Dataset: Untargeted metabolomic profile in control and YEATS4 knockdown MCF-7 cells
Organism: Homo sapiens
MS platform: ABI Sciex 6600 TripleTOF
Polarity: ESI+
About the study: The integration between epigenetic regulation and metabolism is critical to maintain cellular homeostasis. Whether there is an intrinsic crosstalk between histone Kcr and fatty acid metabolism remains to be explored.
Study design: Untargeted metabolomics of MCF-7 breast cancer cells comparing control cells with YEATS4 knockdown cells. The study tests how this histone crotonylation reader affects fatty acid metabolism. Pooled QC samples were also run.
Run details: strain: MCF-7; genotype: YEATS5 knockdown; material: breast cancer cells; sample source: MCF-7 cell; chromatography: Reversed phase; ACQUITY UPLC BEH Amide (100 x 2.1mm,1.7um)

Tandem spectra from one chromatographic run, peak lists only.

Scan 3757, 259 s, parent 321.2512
60.084: 3.6%
98.979: 2.7%
104.109: 100.0%

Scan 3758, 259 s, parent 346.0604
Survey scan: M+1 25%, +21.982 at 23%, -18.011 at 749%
60.999: 25.0%
71.086: 25.0%
85.029: 25.0%
98.987: 100.0%
100.025: 25.0%
102.958: 25.0%
104.107: 100.0%
114.961: 25.0%
156.967: 75.0%
198.985: 50.0%
214.965: 75.0%
215.096: 75.0%
244.013: 50.0%
255.007: 50.0%
286.043: 50.0%
286.185: 50.0%
288.119: 50.0%
304.186: 50.0%

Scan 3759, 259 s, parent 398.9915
62.088: 9.3%
83.882: 9.3%
93.108: 9.3%
98.976: 18.6%
136.069: 9.3%
154.939: 9.3%
172.961: 9.3%
174.034: 9.3%
184.946: 18.6%
209.983: 27.9%
214.958: 18.6%
253.974: 37.2%
256.968: 95.0%
268.034: 27.9%
272.001: 18.6%
286.036: 100.0%
313.998: 18.6%
337.120: 18.6%

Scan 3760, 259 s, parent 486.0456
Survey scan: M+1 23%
172.950: 7.4%
174.838: 7.4%
199.032: 7.4%
208.048: 7.4%
214.960: 7.4%
240.990: 14.8%
256.975: 29.6%
264.006: 7.4%
274.992: 7.4%
278.009: 7.4%
312.935: 22.2%
328.060: 100.0%
330.953: 14.8%
346.063: 22.2%
384.960: 14.8%
399.131: 37.0%
410.045: 14.8%
486.042: 45.9%

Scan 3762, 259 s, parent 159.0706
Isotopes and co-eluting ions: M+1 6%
54.987: 17.1%
55.914: 2.2%
56.965: 2.2%
64.951: 2.2%
71.954: 8.9%
76.934: 2.2%
85.030: 4.4%
92.045: 2.2%
98.978: 100.0%
100.102: 2.2%
100.900: 4.4%
105.075: 2.2%
115.060: 4.4%
117.062: 19.5%
130.069: 4.4%
132.087: 6.7%
140.052: 2.2%
142.066: 4.4%

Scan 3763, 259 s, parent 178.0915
41.936: 25.0%
61.061: 25.0%
66.041: 25.0%
68.051: 25.0%
79.055: 50.0%
88.026: 25.0%
89.012: 50.0%
98.987: 50.0%
101.059: 25.0%
104.054: 50.0%
117.060: 25.0%
119.101: 25.0%
120.061: 25.0%
132.084: 100.0%
134.094: 50.0%
141.100: 25.0%
150.060: 25.0%
160.089: 50.0%

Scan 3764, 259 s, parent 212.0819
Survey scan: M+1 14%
56.965: 0.7%
65.038: 0.9%
82.068: 2.7%
93.061: 0.7%
99.029: 0.9%
114.008: 0.9%
125.030: 1.1%
126.041: 5.9%
139.051: 0.9%
152.054: 0.7%
166.074: 17.3%
167.082: 30.8%
168.092: 4.6%
170.033: 5.1%
171.040: 2.9%
184.051: 0.7%
197.057: 6.1%
212.083: 100.0%

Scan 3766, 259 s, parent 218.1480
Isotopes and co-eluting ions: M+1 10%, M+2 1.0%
57.035: 2.4%
60.083: 3.7%
85.032: 100.0%

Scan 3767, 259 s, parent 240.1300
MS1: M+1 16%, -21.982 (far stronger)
85.032: 100.0%

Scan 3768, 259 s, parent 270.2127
56.966: 2.3%
60.084: 3.1%
104.111: 100.0%
170.049: 2.3%

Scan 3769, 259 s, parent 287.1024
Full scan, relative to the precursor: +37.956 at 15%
45.040: 2.4%
49.963: 2.4%
50.911: 2.4%
56.968: 2.4%
60.083: 2.4%
67.985: 2.4%
70.988: 2.4%
81.996: 2.4%
82.982: 2.4%
98.976: 4.7%
104.111: 100.0%
106.025: 2.4%
112.012: 11.8%
154.939: 11.8%
156.001: 11.8%
170.058: 4.7%
198.969: 9.4%
214.956: 4.7%

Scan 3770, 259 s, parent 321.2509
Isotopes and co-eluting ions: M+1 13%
60.082: 5.1%
104.111: 100.0%

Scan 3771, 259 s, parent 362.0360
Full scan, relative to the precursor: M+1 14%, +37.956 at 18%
41.044: 5.1%
44.042: 5.1%
56.973: 5.1%
98.976: 20.6%
104.111: 100.0%
130.936: 10.3%
154.940: 10.3%
170.057: 20.6%
172.950: 10.3%
214.971: 25.7%
216.958: 10.3%
218.958: 10.3%
230.078: 10.3%
260.973: 15.4%
270.982: 15.4%
302.165: 15.4%
321.170: 10.3%
328.055: 10.3%

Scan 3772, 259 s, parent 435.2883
85.032: 10.4%
159.068: 9.0%
218.150: 100.0%

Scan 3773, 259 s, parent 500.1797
60.906: 8.4%
77.087: 8.4%
85.034: 8.4%
93.061: 8.4%
134.117: 8.4%
159.077: 8.4%
218.145: 95.0%
233.207: 8.4%
256.982: 25.1%
325.048: 25.1%
328.042: 8.4%
330.835: 8.4%
335.141: 16.7%
357.114: 16.7%
398.994: 33.5%
399.131: 100.0%
417.139: 25.1%
456.152: 33.5%

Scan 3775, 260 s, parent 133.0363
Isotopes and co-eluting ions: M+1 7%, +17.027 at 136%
40.027: 7.2%
41.040: 26.3%
42.045: 36.7%
43.057: 18.0%
44.051: 85.4%
45.055: 21.3%
46.997: 10.8%
56.051: 7.2%
57.058: 14.4%
58.069: 7.2%
58.997: 10.8%
61.012: 26.9%
69.075: 18.0%
70.076: 44.9%
71.000: 7.2%
72.003: 10.8%
86.100: 24.7%
87.102: 100.0%

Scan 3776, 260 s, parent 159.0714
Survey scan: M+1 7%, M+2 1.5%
43.018: 2.6%
45.981: 2.6%
49.981: 2.6%
53.006: 2.6%
54.989: 47.5%
56.968: 9.2%
57.922: 6.2%
61.011: 9.2%
70.077: 6.2%
71.954: 22.3%
72.084: 3.1%
85.030: 9.2%
98.979: 100.0%
115.053: 9.2%
117.060: 12.3%
130.072: 6.2%
132.085: 6.2%
142.073: 6.2%

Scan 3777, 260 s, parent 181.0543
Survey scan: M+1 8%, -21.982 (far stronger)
54.987: 8.2%
71.953: 3.4%
98.979: 100.0%

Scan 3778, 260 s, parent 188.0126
54.986: 6.4%
56.967: 4.7%
58.071: 2.4%
71.953: 4.7%
79.985: 2.4%
81.998: 3.5%
91.062: 2.4%
98.979: 100.0%
100.077: 2.4%
103.927: 3.5%
115.065: 2.4%
116.987: 4.7%
118.071: 12.5%
127.056: 2.4%
142.071: 4.7%
143.080: 6.2%
146.065: 4.7%
170.064: 3.5%

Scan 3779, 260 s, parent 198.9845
54.984: 6.8%
55.990: 6.8%
56.967: 13.6%
57.939: 6.8%
71.953: 13.6%
74.098: 6.8%
82.999: 13.6%
85.942: 20.5%
96.998: 6.8%
98.979: 100.0%
99.981: 20.5%
103.932: 6.8%
111.007: 13.6%
113.947: 6.8%
126.972: 34.1%
138.963: 13.6%
141.044: 13.6%
144.958: 20.5%

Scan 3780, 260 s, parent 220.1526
43.019: 2.2%
57.034: 5.9%
59.040: 2.2%
60.082: 11.1%
61.085: 2.7%
85.032: 100.0%
86.034: 48.0%
87.034: 75.4%
90.055: 2.7%
98.023: 2.7%
98.979: 2.2%
144.109: 2.2%
146.111: 2.2%

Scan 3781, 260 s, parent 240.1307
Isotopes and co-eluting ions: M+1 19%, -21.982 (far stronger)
40.904: 20.0%
45.034: 20.0%
56.965: 20.0%
64.885: 20.0%
73.029: 20.0%
85.034: 80.0%
86.035: 60.0%
87.035: 100.0%
90.057: 20.0%
98.979: 100.0%
99.985: 20.0%
109.996: 20.0%
141.044: 20.0%
142.026: 20.0%
144.102: 20.0%
145.102: 20.0%
179.091: 20.0%
180.142: 20.0%

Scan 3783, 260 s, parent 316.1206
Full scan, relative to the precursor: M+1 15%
70.064: 3.3%
98.976: 100.0%
100.115: 3.3%
104.109: 31.0%
105.116: 6.6%
112.995: 4.9%
142.004: 3.3%
155.007: 3.3%
170.055: 3.3%
183.003: 50.7%
197.015: 3.3%
201.026: 3.3%
213.054: 4.9%
215.028: 6.6%
257.044: 8.2%

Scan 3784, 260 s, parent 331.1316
71.935: 6.5%
80.973: 6.5%
86.099: 13.0%
98.976: 78.4%
104.112: 13.0%
112.009: 26.0%
113.001: 13.0%
124.047: 13.0%
140.015: 6.5%
156.002: 32.4%
170.058: 32.4%
182.996: 19.5%
188.017: 13.0%
214.960: 26.0%
230.079: 100.0%
243.113: 13.0%
257.040: 13.0%
270.926: 13.0%

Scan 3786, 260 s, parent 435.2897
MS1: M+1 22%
60.083: 3.8%
85.030: 13.3%
159.070: 8.8%
218.145: 100.0%
256.972: 2.3%

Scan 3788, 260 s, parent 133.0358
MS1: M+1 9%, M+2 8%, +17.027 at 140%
40.031: 8.3%
41.041: 43.6%
42.044: 95.8%
43.056: 21.8%
44.052: 53.7%
44.984: 68.5%
46.998: 12.4%
53.042: 16.5%
57.062: 12.4%
58.997: 30.0%
61.013: 100.0%
69.074: 16.5%
70.076: 60.0%
70.997: 40.7%
72.007: 39.3%
85.013: 16.5%
86.101: 12.4%
87.102: 87.1%

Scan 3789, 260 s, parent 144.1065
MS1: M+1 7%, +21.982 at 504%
41.041: 13.2%
43.019: 11.4%
43.959: 11.4%
44.980: 11.4%
47.027: 11.4%
56.050: 13.2%
58.066: 26.5%
58.982: 53.0%
61.011: 26.5%
65.978: 13.2%
72.009: 13.2%
75.952: 13.2%
84.086: 66.3%
87.103: 13.2%
91.061: 13.2%
102.970: 100.0%
117.062: 13.2%
128.053: 26.5%

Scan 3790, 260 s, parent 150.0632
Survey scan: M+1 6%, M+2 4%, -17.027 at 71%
44.982: 2.5%
56.051: 72.3%
61.012: 100.0%
74.025: 7.6%
84.046: 2.1%
87.030: 5.2%
102.056: 2.2%

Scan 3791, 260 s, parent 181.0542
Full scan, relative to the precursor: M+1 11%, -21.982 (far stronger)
54.987: 6.5%
61.011: 2.2%
71.954: 3.1%
98.979: 100.0%

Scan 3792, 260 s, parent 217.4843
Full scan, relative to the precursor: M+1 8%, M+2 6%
57.035: 2.3%
60.082: 4.2%
85.030: 100.0%
98.978: 3.6%

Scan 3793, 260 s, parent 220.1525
57.035: 5.9%
60.082: 10.3%
85.030: 100.0%
86.034: 40.8%
87.036: 63.1%
90.058: 2.3%
146.113: 2.4%

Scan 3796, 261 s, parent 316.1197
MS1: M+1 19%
58.066: 2.6%
98.978: 100.0%
104.106: 3.9%
105.114: 5.2%
112.995: 3.9%
154.940: 2.6%
183.003: 28.3%
197.021: 2.6%
213.046: 2.6%
214.958: 3.9%

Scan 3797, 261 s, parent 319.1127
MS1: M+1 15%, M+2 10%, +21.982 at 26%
56.965: 17.1%
72.966: 5.1%
81.998: 22.8%
83.976: 5.1%
86.099: 8.5%
98.976: 17.8%
102.954: 16.7%
103.924: 6.8%
109.990: 8.5%
112.009: 5.1%
115.989: 6.8%
118.947: 6.8%
119.919: 5.1%
142.006: 13.2%
144.023: 6.8%
170.049: 8.5%
188.011: 100.0%
206.024: 6.8%

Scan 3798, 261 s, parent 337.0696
56.966: 12.8%
72.963: 2.4%
81.997: 10.8%
83.979: 3.2%
102.955: 14.1%
103.927: 2.4%
104.055: 2.4%
109.993: 4.3%
112.009: 4.0%
118.950: 4.0%
119.959: 2.4%
142.006: 15.2%
144.018: 5.6%
162.031: 2.4%
172.030: 2.4%
188.011: 100.0%
206.024: 7.6%
337.065: 3.2%

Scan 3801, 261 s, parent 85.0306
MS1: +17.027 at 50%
41.041: 21.4%
42.036: 100.0%
44.015: 21.4%
47.969: 21.4%
51.973: 21.4%
53.008: 21.4%
55.018: 21.4%
57.037: 21.4%
66.006: 21.4%
67.018: 21.4%
68.089: 21.4%
70.103: 21.4%
71.078: 21.4%
82.928: 21.4%

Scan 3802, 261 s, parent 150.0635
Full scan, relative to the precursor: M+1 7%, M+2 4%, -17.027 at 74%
56.051: 68.1%
61.012: 100.0%
74.027: 5.2%
84.047: 2.0%
87.029: 5.2%

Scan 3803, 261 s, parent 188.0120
56.051: 64.3%
56.968: 21.1%
61.011: 100.0%
74.025: 13.4%
79.982: 3.8%
81.997: 15.0%
87.030: 10.4%
91.057: 6.3%
93.999: 6.3%
98.964: 5.1%
102.058: 6.3%
103.926: 13.3%
104.056: 5.1%
115.056: 6.3%
118.068: 27.8%
143.081: 6.3%
144.082: 5.1%
146.069: 6.3%

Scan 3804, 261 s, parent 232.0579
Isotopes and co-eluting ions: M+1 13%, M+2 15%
56.050: 30.3%
56.966: 18.2%
61.013: 88.3%
79.982: 18.2%
82.999: 52.8%
85.029: 100.0%
87.027: 37.5%
101.013: 18.2%
104.056: 24.2%
111.007: 30.3%
112.030: 18.2%
113.015: 18.2%
126.043: 33.2%
138.045: 30.3%
139.027: 72.7%
156.016: 30.3%
186.052: 30.3%
187.031: 24.2%

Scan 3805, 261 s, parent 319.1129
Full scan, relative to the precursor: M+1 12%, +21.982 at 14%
56.050: 4.3%
56.966: 14.7%
71.953: 2.8%
72.965: 4.3%
81.999: 20.4%
86.100: 7.1%
94.001: 5.7%
98.976: 2.8%
102.958: 20.7%
103.925: 7.9%
109.994: 4.3%
118.954: 5.7%
119.923: 5.7%
142.006: 13.2%
144.019: 13.3%
170.060: 5.7%
188.013: 100.0%
206.022: 9.7%

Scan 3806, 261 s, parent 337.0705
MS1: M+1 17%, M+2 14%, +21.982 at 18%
56.966: 15.0%
81.999: 10.5%
93.997: 2.3%
102.955: 14.4%
104.055: 2.3%
109.994: 3.6%
110.977: 3.3%
112.009: 2.7%
115.988: 2.3%
118.952: 7.1%
119.958: 2.9%
142.003: 12.7%
144.019: 6.4%
188.011: 100.0%
206.022: 12.0%
289.069: 2.3%
292.045: 3.0%
337.068: 4.4%

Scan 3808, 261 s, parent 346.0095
56.965: 7.6%
80.974: 7.6%
98.987: 7.6%
154.937: 7.6%
174.029: 7.6%
188.011: 11.5%
196.024: 7.6%
196.954: 11.5%
214.960: 100.0%
215.099: 11.5%
243.002: 7.6%
244.958: 7.6%
256.982: 19.1%
270.004: 7.6%
270.977: 19.1%
285.988: 7.6%
286.183: 7.6%
346.008: 42.4%

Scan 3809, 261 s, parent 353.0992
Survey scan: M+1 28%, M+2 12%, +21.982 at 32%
56.965: 35.4%
67.983: 10.2%
82.002: 5.1%
102.954: 18.4%
109.996: 5.1%
112.012: 7.6%
119.924: 5.1%
144.018: 7.6%
147.015: 16.5%
160.046: 10.2%
176.046: 17.9%
186.028: 12.7%
188.011: 100.0%
198.985: 16.8%
204.038: 92.5%
214.965: 14.8%
312.073: 12.7%
353.099: 14.3%

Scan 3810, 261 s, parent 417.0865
57.066: 4.3%
81.998: 4.3%
98.975: 4.3%
103.900: 4.3%
129.047: 4.3%
188.013: 12.8%
204.040: 12.8%
214.967: 8.6%
240.023: 8.6%
270.062: 8.6%
286.043: 12.8%
303.998: 21.4%
316.008: 8.6%
357.133: 8.6%
359.056: 8.6%
376.023: 12.8%
385.081: 8.6%
417.085: 100.0%

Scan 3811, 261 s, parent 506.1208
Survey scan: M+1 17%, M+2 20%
71.885: 1.0%
122.851: 1.0%
172.040: 1.0%
188.078: 1.0%
229.913: 1.0%
273.986: 1.0%
280.986: 1.0%
282.971: 1.0%
286.036: 1.0%
303.998: 1.0%
310.142: 1.0%
323.742: 1.0%
348.000: 2.0%
357.048: 2.0%
375.067: 2.0%
417.085: 4.0%
488.169: 4.0%
506.127: 100.0%

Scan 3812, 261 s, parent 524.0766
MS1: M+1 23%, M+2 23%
40.936: 1.6%
48.079: 1.6%
90.926: 1.6%
103.071: 1.6%
146.086: 1.6%
164.052: 1.6%
172.043: 1.6%
188.073: 1.6%
210.831: 1.6%
257.926: 1.6%
272.288: 1.6%
291.980: 1.6%
325.109: 3.3%
345.997: 3.3%
359.048: 3.3%
482.982: 3.3%
506.120: 26.7%
524.077: 100.0%

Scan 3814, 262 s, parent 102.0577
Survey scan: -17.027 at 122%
41.041: 55.3%
41.921: 11.8%
42.035: 41.5%
43.057: 27.6%
44.019: 11.8%
44.983: 27.6%
45.989: 11.8%
46.996: 100.0%
50.967: 11.8%
52.954: 11.8%
56.052: 90.1%
58.065: 11.8%
58.986: 13.8%
60.049: 13.8%
71.953: 27.6%
74.009: 69.1%
84.048: 27.6%
97.121: 13.8%

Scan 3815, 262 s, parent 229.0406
56.967: 66.7%
70.067: 14.9%
71.952: 14.8%
79.982: 18.9%
81.997: 100.0%
83.977: 8.2%
86.960: 22.2%
94.000: 28.5%
98.961: 15.2%
100.936: 8.2%
102.957: 14.2%
103.927: 33.7%
109.995: 8.2%
112.013: 8.2%
115.986: 15.8%
118.950: 18.1%
139.988: 8.2%
142.003: 39.6%

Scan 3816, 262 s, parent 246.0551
56.967: 80.0%
63.948: 20.0%
67.980: 20.0%
70.067: 20.0%
71.954: 40.0%
79.982: 20.0%
81.999: 100.0%
83.975: 20.0%
85.029: 60.0%
94.003: 40.0%
95.981: 20.0%
98.104: 20.0%
98.979: 40.0%
102.971: 80.0%
103.932: 40.0%
105.116: 60.0%
118.950: 40.0%
142.011: 40.0%

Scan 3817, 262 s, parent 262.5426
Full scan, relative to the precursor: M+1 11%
56.968: 37.8%
61.012: 37.8%
75.973: 18.9%
79.962: 18.9%
81.005: 18.9%
81.999: 37.8%
82.986: 18.9%
84.011: 18.9%
93.996: 37.8%
99.942: 18.9%
101.007: 37.8%
102.957: 18.9%
103.926: 18.9%
106.953: 18.9%
142.001: 56.7%
152.866: 37.8%
188.011: 100.0%
222.055: 37.8%

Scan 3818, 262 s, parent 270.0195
56.966: 56.6%
81.998: 77.1%
86.960: 5.2%
94.001: 13.0%
98.959: 6.6%
100.938: 9.0%
102.955: 42.1%
103.923: 10.9%
104.111: 100.0%
109.992: 17.0%
112.009: 15.5%
115.986: 7.5%
118.950: 28.7%
119.921: 5.2%
142.004: 47.9%
144.019: 14.2%
188.011: 97.4%
206.024: 6.6%

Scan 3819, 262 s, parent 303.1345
56.964: 25.8%
67.984: 25.8%
81.999: 25.8%
86.096: 25.8%
98.978: 25.8%
102.953: 38.6%
103.923: 38.6%
104.109: 64.4%
110.075: 25.8%
142.004: 38.6%
144.031: 25.8%
146.052: 25.8%
154.083: 25.8%
172.036: 38.6%
179.037: 38.6%
188.013: 100.0%
243.059: 38.6%
257.119: 38.6%

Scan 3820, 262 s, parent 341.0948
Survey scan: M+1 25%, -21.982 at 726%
41.058: 7.1%
56.967: 7.1%
60.960: 7.1%
98.983: 14.1%
100.974: 7.1%
104.949: 7.1%
106.949: 21.2%
145.994: 14.1%
154.939: 14.1%
167.024: 14.1%
188.007: 14.1%
192.007: 28.2%
196.954: 21.2%
214.965: 100.0%
258.970: 35.3%
300.143: 21.2%
303.993: 14.1%
341.092: 35.3%

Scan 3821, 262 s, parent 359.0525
61.011: 4.8%
86.100: 9.7%
98.978: 14.6%
112.927: 4.8%
126.955: 4.8%
133.032: 4.8%
148.034: 4.8%
151.970: 9.7%
170.064: 9.7%
214.954: 9.7%
222.019: 9.7%
228.008: 14.6%
240.997: 9.7%
256.975: 19.4%
257.978: 19.4%
274.985: 9.7%
301.150: 14.6%
359.053: 100.0%

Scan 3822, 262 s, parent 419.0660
71.087: 25.1%
85.102: 12.5%
93.884: 12.5%
98.979: 12.5%
104.038: 12.5%
115.970: 12.5%
120.081: 12.5%
149.020: 12.5%
188.929: 25.1%
210.019: 12.5%
244.002: 12.5%
255.978: 25.1%
270.002: 25.1%
288.031: 25.1%
301.157: 25.1%
359.053: 71.3%
375.070: 25.1%
401.105: 100.0%

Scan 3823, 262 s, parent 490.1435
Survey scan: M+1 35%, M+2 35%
104.061: 20.0%
123.092: 20.0%
149.084: 40.0%
150.062: 20.0%
172.045: 20.0%
190.011: 20.0%
211.922: 20.0%
218.943: 20.0%
260.104: 20.0%
271.114: 20.0%
273.064: 20.0%
278.100: 20.0%
284.175: 20.0%
286.005: 20.0%
341.085: 60.0%
359.053: 100.0%
419.087: 40.0%
472.187: 40.0%

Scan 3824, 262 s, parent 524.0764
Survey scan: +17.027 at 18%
68.045: 1.6%
126.102: 1.6%
172.049: 4.7%
172.937: 1.6%
207.854: 1.6%
214.748: 1.6%
246.067: 1.6%
256.984: 1.6%
291.977: 1.6%
339.296: 1.6%
341.061: 1.6%
346.003: 1.6%
357.989: 1.6%
359.042: 1.6%
393.031: 3.1%
490.152: 6.3%
506.117: 27.0%
524.084: 100.0%

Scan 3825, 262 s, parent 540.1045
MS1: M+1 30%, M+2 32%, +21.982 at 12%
54.944: 3.3%
78.104: 3.3%
126.877: 3.3%
131.070: 3.3%
149.031: 3.3%
150.062: 3.3%
238.132: 3.3%
283.063: 3.3%
284.059: 3.3%
298.971: 3.3%
321.075: 3.3%
331.882: 3.3%
349.270: 3.3%
361.005: 3.3%
480.077: 6.6%
506.143: 6.6%
524.084: 21.1%
540.107: 100.0%

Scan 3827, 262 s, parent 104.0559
44.051: 27.9%
45.036: 25.9%
58.067: 66.2%
59.075: 6.3%
60.084: 100.0%

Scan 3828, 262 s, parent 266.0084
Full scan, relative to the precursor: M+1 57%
44.050: 4.3%
45.037: 2.2%
56.049: 2.2%
56.962: 2.2%
58.066: 52.7%
59.074: 6.5%
60.082: 100.0%
61.013: 4.3%
67.985: 2.2%
81.997: 2.2%
104.111: 10.8%
122.076: 4.3%
127.976: 4.3%
133.962: 4.3%
142.001: 4.3%
145.965: 4.3%
161.990: 4.3%
181.024: 4.3%

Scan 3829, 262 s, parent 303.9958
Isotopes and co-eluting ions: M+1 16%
56.969: 50.0%
86.992: 25.0%
98.973: 25.0%
99.974: 25.0%
104.993: 25.0%
107.026: 25.0%
110.067: 25.0%
112.022: 25.0%
113.057: 25.0%
156.950: 50.0%
172.953: 50.0%
184.950: 75.0%
188.019: 50.0%
200.944: 50.0%
202.951: 100.0%
223.960: 50.0%
257.983: 50.0%
286.078: 50.0%
